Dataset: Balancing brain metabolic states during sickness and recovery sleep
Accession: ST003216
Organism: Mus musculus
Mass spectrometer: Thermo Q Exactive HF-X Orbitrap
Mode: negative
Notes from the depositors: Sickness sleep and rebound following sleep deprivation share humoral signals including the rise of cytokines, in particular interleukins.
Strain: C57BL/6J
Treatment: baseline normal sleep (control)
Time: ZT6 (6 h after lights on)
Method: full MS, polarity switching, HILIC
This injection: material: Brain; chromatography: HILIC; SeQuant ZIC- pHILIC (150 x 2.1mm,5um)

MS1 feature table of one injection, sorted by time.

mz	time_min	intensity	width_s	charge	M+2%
123.0215	5.93	5.9e5	14	-	-
102.0559	5.94	7.2e5	67	1	-
96.9773	5.94	4.9e5	180	-	-
94.9901	5.94	3.8e5	27	-	-
107.0501	5.94	1.6e5	374	-	-
87.0451	5.96	3.5e6	7	-	-
283.2641	5.96	2.3e6	163	-	-
135.9450	5.96	8.6e5	34	-	-
132.0301	5.96	5.2e5	10	-	-
244.9080	5.96	3.0e5	358	-	-
143.1076	5.98	3.6e6	8	-	-
73.0295	5.98	2.2e6	14	-	-
89.0244	5.98	1.5e6	9	-	-
138.0196	6.00	3.7e6	14	-	-
219.1753	6.00	2.9e6	134	-	-
169.0981	6.00	1.1e6	149	1	-
172.9578	6.00	9.8e5	24	-	-
136.1011	6.00	4.6e5	14	1	9
311.0697	6.00	1.4e5	11	-	-
112.9855	6.02	7.5e5	19	-	-
76.9700	6.06	6.6e5	77	-	-
89.0244	6.08	1.3e6	5	-	-
112.9855	6.10	6.9e5	6	-	-
114.9361	6.10	1.4e5	8	-	-
317.1005	6.11	4.6e5	19	-	-
105.9358	6.11	2.0e5	56	-	-
138.0195	6.13	3.7e6	9	-	-
200.0409	6.13	9.1e5	9	-	-
123.0216	6.13	7.2e5	12	-	-
78.9590	6.13	4.2e5	16	-	-
166.9936	6.15	1.1e6	22	-	-
303.0112	6.23	4.4e5	23	-	-
199.0413	6.23	2.2e5	14	-	-
107.0362	6.23	2.1e5	18	-	-
221.0195	6.23	1.5e5	23	-	-
410.1254	6.25	4.0e5	22	1	-
399.0824	6.25	1.8e5	17	-	-
95.9801	6.27	9.6e5	11	-	-
87.0451	6.28	3.7e6	87	-	-
143.1076	6.28	3.6e6	11	-	-
84.0090	6.28	1.2e6	8	-	-
76.9700	6.28	8.9e5	43	-	-
380.9885	6.28	7.1e5	23	1	-
85.0294	6.28	6.7e5	19	-	-
379.9922	6.28	2.1e5	23	-	-
156.9459	6.28	2.0e5	19	-	-
116.0716	6.28	1.6e5	35	-	-
93.0013	6.30	1.0e6	103	-	-
373.0027	6.30	7.5e5	23	1	7
96.9773	6.30	6.2e5	22	-	-
450.9801	6.30	2.3e5	23	-	-
125.0970	6.30	1.7e5	396	-	-
170.9968	6.32	1.1e6	110	-	-
147.0297	6.34	2.0e5	52	-	-
112.9855	6.36	7.2e5	18	-	-
206.0467	6.36	1.7e5	66	-	-
470.0087	6.38	1.9e5	70	-	-
172.9577	6.40	1.4e6	25	-	-
95.9801	6.40	1.0e6	10	-	-
173.9573	6.40	1.4e5	42	-	-
235.9535	6.40	1.3e5	50	-	-
377.1420	6.42	4.1e5	83	-	-
154.9473	6.42	2.8e5	41	-	-
167.0537	6.42	1.4e5	70	-	-
129.0920	6.45	2.5e6	25	-	-
328.0227	6.45	7.3e5	9	1	9
96.9773	6.45	6.7e5	16	-	-
365.1451	6.47	1.7e5	9	-	-
237.0914	6.47	1.3e5	70	-	-
95.9801	6.49	9.4e5	14	-	-
188.0927	6.49	4.1e5	113	-	-
156.0533	6.49	3.2e5	11	-	-
187.0974	6.49	1.8e5	73	-	-
153.0604	6.49	1.5e5	12	-	-
84.0090	6.51	1.3e6	32	-	-
166.9935	6.51	1.1e6	12	-	-
123.0215	6.51	8.0e5	47	-	-
153.0541	6.51	3.9e5	9	-	-
220.1107	6.51	1.7e5	12	-	-
143.1076	6.53	3.4e6	9	-	-
73.0294	6.53	2.2e6	28	-	-
196.0648	6.53	8.7e5	5	-	-
151.0399	6.53	7.2e5	39	-	-
155.0114	6.53	3.5e5	10	-	-
102.0559	6.55	7.2e5	25	-	-
102.0559	6.61	6.7e5	7	-	-
234.9235	6.61	1.8e5	33	-	-
174.9565	6.62	1.2e6	35	-	-
112.9855	6.62	7.5e5	6	-	-
196.0648	6.64	1.7e6	7	-	-
89.0244	6.64	1.1e6	5	-	-
96.9772	6.64	6.0e5	8	-	-
85.0294	6.64	5.4e5	7	-	-
377.0406	6.64	2.0e5	9	-	-
130.9571	6.66	5.4e5	7	-	-
187.0610	6.66	1.7e5	17	-	-
210.9315	6.68	2.7e6	10	-	-
165.0192	6.68	6.7e5	152	-	-
134.8647	6.68	1.7e5	20	-	-
92.9279	6.70	5.1e5	8	-	-
102.0559	6.72	5.9e5	5	-	-
247.0604	6.72	3.2e5	19	-	-
132.8677	6.72	2.8e5	20	-	-
166.0511	6.72	1.9e5	16	-	-
130.9571	6.74	7.2e5	5	-	-
132.9542	6.74	2.9e5	14	-	-
138.0195	6.76	3.4e6	5	-	-
73.0294	6.76	2.2e6	23	-	-
196.0648	6.76	2.1e6	14	-	-
215.0327	6.76	9.9e5	22	1	32
312.9082	6.76	9.0e5	17	1	43
94.9250	6.76	3.8e5	15	-	-
212.9284	6.76	2.1e5	17	-	-
233.9241	6.76	1.5e5	26	-	-
210.9315	6.78	3.0e6	12	-	-
129.0920	6.78	2.4e6	8	-	-
286.9118	6.78	1.2e6	22	-	-
134.8945	6.78	6.9e5	18	-	-
209.9340	6.78	6.7e5	22	1	42
178.0542	6.78	4.0e5	22	-	-
311.9118	6.78	2.1e5	19	-	-
287.9114	6.78	1.7e5	24	-	-
457.1450	6.78	1.5e5	18	-	-
248.0540	6.79	1.4e6	19	1	4
330.9187	6.79	7.9e5	14	1	41
130.9571	6.79	6.7e5	7	-	-
92.9279	6.79	6.2e5	8	-	-
288.9088	6.79	5.0e5	23	-	-
329.9224	6.79	2.1e5	15	-	-
257.9246	6.79	1.8e5	123	-	-
252.9414	6.79	1.7e5	16	-	-
128.0352	6.81	1.3e6	293	1	-
106.0409	6.81	7.2e5	7	-	-
136.8915	6.81	2.6e5	15	-	-
304.0157	6.81	1.8e5	16	-	-
167.8365	6.81	1.5e5	19	-	-
95.9801	6.83	9.0e5	11	-	-
169.8334	6.83	1.6e5	18	-	-
174.9565	6.85	1.4e6	17	-	-
143.1076	6.87	3.1e6	12	-	-
89.0244	6.87	1.4e6	23	-	-
224.0128	6.87	1.7e5	9	-	-
151.0399	6.93	7.2e5	23	-	-
112.9855	6.93	7.0e5	18	-	-
107.0362	6.93	3.9e5	8	-	-
132.0566	6.93	2.3e5	8	-	-
102.0559	6.95	7.2e5	14	-	-
94.9900	6.95	3.2e5	6	-	-
139.0164	6.95	2.4e5	10	-	-
85.0294	6.96	5.8e5	246	-	-
116.9284	6.96	4.7e5	9	-	-
123.9019	6.96	3.7e5	30	-	-
96.9772	6.98	6.7e5	17	-	-
122.0853	6.98	6.4e5	3	-	-
156.9460	6.98	4.4e5	40	-	-
94.9880	6.98	1.7e5	20	-	-
102.0559	7.04	7.2e5	41	-	-
278.9761	7.04	2.1e5	56	-	-
125.9001	7.04	1.4e5	37	-	-
143.1076	7.06	3.2e6	12	-	-
95.9801	7.06	1.0e6	15	-	-
169.0981	7.06	8.6e5	31	-	-
294.9709	7.06	1.3e5	11	-	-
470.0087	7.08	2.5e5	43	-	-
250.0365	7.08	1.5e5	47	-	-
138.0195	7.10	3.7e6	20	-	-
296.0505	7.10	3.4e5	10	-	-
288.0577	7.10	1.3e5	45	-	-
129.0920	7.12	2.5e6	24	-	-
73.0294	7.12	2.1e6	138	-	-
76.9700	7.14	9.5e5	25	-	-
377.1420	7.14	4.9e5	47	-	-
121.0820	7.14	1.5e5	10	-	-
333.0955	7.17	9.8e5	11	1	-
107.0362	7.17	3.0e5	5	-	-
121.0518	7.17	1.6e5	6	-	-
343.0632	7.21	1.3e5	44	-	-
200.9989	7.23	1.6e5	79	-	-
229.0482	7.27	1.4e5	10	-	-
166.9935	7.29	9.9e5	65	1	-
76.9700	7.29	9.1e5	6	-	-
154.9473	7.29	6.9e5	23	-	-
120.0697	7.31	3.2e6	5	-	-
120.0697	7.36	3.8e6	10	-	-
294.0350	7.36	2.8e5	11	-	-
88.9880	7.38	1.4e5	290	-	-
138.0195	7.42	3.6e6	14	-	-
310.9116	7.42	2.1e5	18	-	-
328.9219	7.42	1.5e5	16	-	-
250.9449	7.46	8.1e5	16	-	-
172.9674	7.46	7.8e5	14	-	-
346.9327	7.46	1.6e5	12	-	-
143.1076	7.48	3.2e6	31	-	-
129.0920	7.48	2.5e6	18	-	-
135.9450	7.48	9.3e5	64	-	-
76.9700	7.49	9.1e5	60	-	-
116.9284	7.49	8.6e5	33	-	-
169.0981	7.49	7.2e5	69	-	-
112.9855	7.49	6.3e5	116	-	-
78.9590	7.49	5.6e5	35	-	-
206.0467	7.49	2.6e5	44	-	-
366.0349	7.49	2.0e5	43	-	-
355.0978	7.49	1.5e5	43	-	-
154.9473	7.51	7.3e5	14	-	-
408.1097	7.51	1.9e5	10	-	-
448.9646	7.51	1.3e5	10	-	-
197.0220	7.53	2.6e6	10	1	-
84.0090	7.53	1.4e6	48	-	-
370.9870	7.53	4.6e5	10	-	-
134.9730	7.53	1.3e5	37	-	-
194.9397	7.55	2.0e5	28	-	-
138.0196	7.57	3.6e6	8	-	-
93.0013	7.57	7.7e5	100	-	-
129.0920	7.61	2.5e6	8	-	-
95.9801	7.63	1.0e6	18	-	-
94.9825	7.63	1.8e5	6	-	-
174.9565	7.65	3.0e6	44	-	-
215.0560	7.65	1.8e5	94	-	-
180.0665	7.68	4.0e5	11	-	-
204.0551	7.68	4.0e5	12	-	-
139.0164	7.68	3.4e5	23	-	-
244.1188	7.68	2.4e5	82	-	-
129.0920	7.70	2.5e6	96	-	-
166.0510	7.70	1.7e5	11	-	-
190.0886	7.70	1.5e5	8	-	-
189.0766	7.70	1.4e5	98	-	-
87.0450	7.72	3.2e6	91	-	-
401.1814	7.72	2.9e6	11	1	22
393.1611	7.72	1.9e6	10	1	44
356.0383	7.72	1.5e6	10	-	-
189.0904	7.72	1.1e6	9	-	-
232.9245	7.72	9.1e5	64	-	-
151.0399	7.72	7.2e5	83	-	-
387.1357	7.72	3.0e5	7	-	-
181.0698	7.72	2.3e5	9	-	-
172.0701	7.72	2.0e5	9	-	-
178.0542	7.72	1.5e5	11	-	-
442.0362	7.72	1.4e5	11	-	-
411.1301	7.72	1.3e5	9	-	-
212.0756	7.74	6.8e5	14	-	-
400.1779	7.74	1.7e5	10	-	-
165.0466	7.74	1.7e5	10	-	-
606.2446	7.74	1.4e5	8	-	-
196.0647	7.74	1.3e5	12	-	-
122.9964	7.74	1.2e5	45	-	-
364.0589	7.76	2.0e6	11	1	6
84.0090	7.76	1.3e6	9	-	-
308.0573	7.76	1.6e5	78	-	-
242.1033	7.78	3.0e5	89	-	-
335.0982	7.78	2.9e5	10	-	-
180.0066	7.78	1.7e5	12	-	-
235.9534	7.78	1.7e5	36	-	-
138.0195	7.80	3.8e6	70	-	-
96.9773	7.80	6.9e5	47	-	-
379.1372	7.80	1.4e5	16	-	-
170.0523	7.82	5.0e5	9	-	-
217.0034	7.83	4.6e5	18	-	-
344.0174	7.85	1.3e5	10	-	-
166.0568	7.87	2.1e5	8	-	-
140.0716	7.87	2.0e5	171	-	-
94.9898	7.91	6.6e5	5	-	-
252.9241	7.93	2.7e5	84	-	-
135.9449	7.95	1.0e6	97	-	-
172.9673	7.95	6.7e5	33	-	-
361.0070	7.95	3.1e5	82	-	-
346.9326	7.95	1.4e5	32	-	-
336.8982	7.97	1.3e6	89	1	-
102.0559	7.97	7.0e5	20	-	-
174.9468	7.97	3.7e5	89	-	-
335.9019	7.97	3.3e5	86	-	-
414.8755	7.97	3.2e5	84	-	-
474.8423	7.97	3.1e5	78	-	-
292.8913	7.97	2.7e5	35	-	-
115.0399	7.99	9.2e5	117	-	-
396.8648	7.99	5.1e5	83	-	-
395.8685	7.99	1.3e5	89	-	-
366.0348	8.02	1.9e5	35	-	-
250.0365	8.02	1.8e5	50	-	-
370.8684	8.02	1.3e5	37	-	-
377.1419	8.04	4.0e5	40	-	-
355.0977	8.04	1.6e5	33	-	-
89.0244	8.06	1.2e6	56	-	-
102.0559	8.06	7.8e5	8	-	-
158.9518	8.06	5.0e5	13	-	-
206.0466	8.06	2.9e5	58	-	-
411.0895	8.06	1.7e5	86	-	-
95.9800	8.08	1.0e6	42	-	-
310.9115	8.10	1.8e5	34	-	-
93.0345	8.12	3.7e6	7	-	-
96.9695	8.12	1.3e6	32	-	-
154.9472	8.12	9.4e5	51	-	-
250.9448	8.12	6.9e5	33	-	-
195.0508	8.12	4.0e5	11	-	-
234.9137	8.12	1.7e5	86	-	-
158.9518	8.18	1.4e6	7	-	-
102.0559	8.18	6.8e5	53	-	-
78.9590	8.18	6.0e5	20	-	-
201.9577	8.18	1.4e5	62	-	-
80.9746	8.19	6.6e5	10	-	-
310.9019	8.19	3.2e5	32	-	-
170.9968	8.21	7.6e5	64	-	-
106.0410	8.21	5.2e5	5	-	-
107.0362	8.21	3.5e5	9	-	-
317.0793	8.21	1.7e5	10	-	-
132.0566	8.21	1.5e5	10	-	-
89.0244	8.31	1.2e6	24	-	-
147.0298	8.31	4.7e5	71	-	-
348.8637	8.31	2.9e5	12	-	-
346.8657	8.31	2.8e5	12	-	-
424.8433	8.31	2.2e5	11	-	-
386.0443	8.31	1.7e5	79	-	-
406.8325	8.31	1.3e5	8	-	-
172.9007	8.33	2.1e6	11	-	-
174.8987	8.33	2.1e6	11	-	-
252.8760	8.33	9.9e5	12	-	-
250.8780	8.33	9.7e5	12	-	-
330.8533	8.33	6.0e5	11	-	-
328.8553	8.33	5.7e5	14	-	-
426.8409	8.33	2.0e5	12	-	-
139.0164	8.33	2.0e5	30	-	-
80.9746	8.35	1.4e6	9	-	-
78.9590	8.36	7.6e5	10	-	-
297.0264	8.38	1.3e6	11	-	-
122.0579	8.38	3.5e5	10	-	-
334.1491	8.38	2.5e5	10	-	-
312.1048	8.38	1.7e5	11	-	-
269.1119	8.38	1.5e5	8	-	-
298.0260	8.38	1.4e5	10	-	-
305.0122	8.40	2.0e5	11	-	-
163.0538	8.40	1.4e5	11	-	-
149.0230	8.42	1.7e5	9	-	-
299.0535	8.44	2.4e6	11	1	-
95.9801	8.44	9.1e5	7	-	-
128.9513	8.44	7.5e5	11	-	-
206.9285	8.44	5.3e5	12	-	-
284.9058	8.44	3.2e5	14	-	-
199.0376	8.44	3.1e5	11	-	-
130.9483	8.44	1.9e5	14	-	-
208.9256	8.44	1.8e5	14	-	-
219.1753	8.50	2.6e6	27	-	-
166.9935	8.52	8.8e5	40	-	-
78.9590	8.53	9.0e5	10	-	-
124.0167	8.53	3.8e5	9	-	-
312.9006	8.53	2.2e5	72	-	-
166.0513	8.53	2.1e5	19	-	-
294.8900	8.53	1.9e5	72	-	-
96.9847	8.53	1.9e5	208	-	-
84.0090	8.55	1.6e6	51	-	-
234.9233	8.55	1.2e6	91	-	-
124.0072	8.55	1.2e6	10	-	-
95.9801	8.55	1.1e6	8	-	-
76.9700	8.55	8.8e5	18	-	-
254.9398	8.55	7.5e5	23	-	-
252.9338	8.55	7.2e5	72	-	-
96.9773	8.55	6.7e5	26	-	-
173.9573	8.55	5.5e5	19	1	-
100.9855	8.55	2.3e5	87	-	-
338.8957	8.55	1.8e5	42	-	-
156.9459	8.57	1.3e6	81	-	-
296.8958	8.57	9.5e5	48	-	-
314.9065	8.57	9.0e5	45	-	-
330.9111	8.57	3.7e5	64	-	-
410.8943	8.57	3.3e5	42	1	17
96.9695	8.59	1.2e6	11	-	-
194.9397	8.59	2.5e5	60	-	-
94.9822	8.59	1.6e5	18	-	-
332.9171	8.61	1.2e6	23	1	9
78.9590	8.61	1.0e6	10	-	-
96.9773	8.61	6.6e5	46	-	-
297.8954	8.61	1.5e5	41	-	-
397.8645	8.61	1.4e5	17	-	-
95.9800	8.63	9.8e5	18	-	-
134.9730	8.63	1.8e5	24	-	-
315.9059	8.63	1.6e5	39	-	-
196.9385	8.65	3.6e5	70	-	-
143.1076	8.69	3.0e6	13	-	-
161.0454	8.71	3.4e5	123	-	-
94.9901	8.72	3.5e5	15	-	-
92.0474	8.74	1.2e6	9	-	-
306.0763	8.74	3.5e5	32	-	-
88.0403	8.74	1.9e5	24	-	-
348.8638	8.74	1.5e5	15	-	-
272.8831	8.78	1.4e6	5	-	-
195.9057	8.78	1.1e6	5	-	-
117.9286	8.78	7.4e5	5	-	-
105.9358	8.78	5.2e5	54	-	-
143.9155	8.78	3.5e5	5	-	-
192.9112	8.78	3.4e5	5	-	-
350.8603	8.78	3.0e5	5	-	-
273.8830	8.78	2.8e5	5	-	-
114.9339	8.78	2.4e5	5	-	-
107.0362	8.78	2.2e5	8	-	-
90.9335	8.78	2.1e5	6	-	-
196.9025	8.78	1.6e5	7	-	-
118.9268	8.78	1.3e5	8	-	-
96.9695	8.82	1.1e6	17	-	-
258.9208	8.84	7.0e5	40	-	-
76.9700	8.84	6.5e5	8	-	-
341.1086	8.86	7.8e5	17	1	-
343.9945	8.86	6.7e5	10	1	-
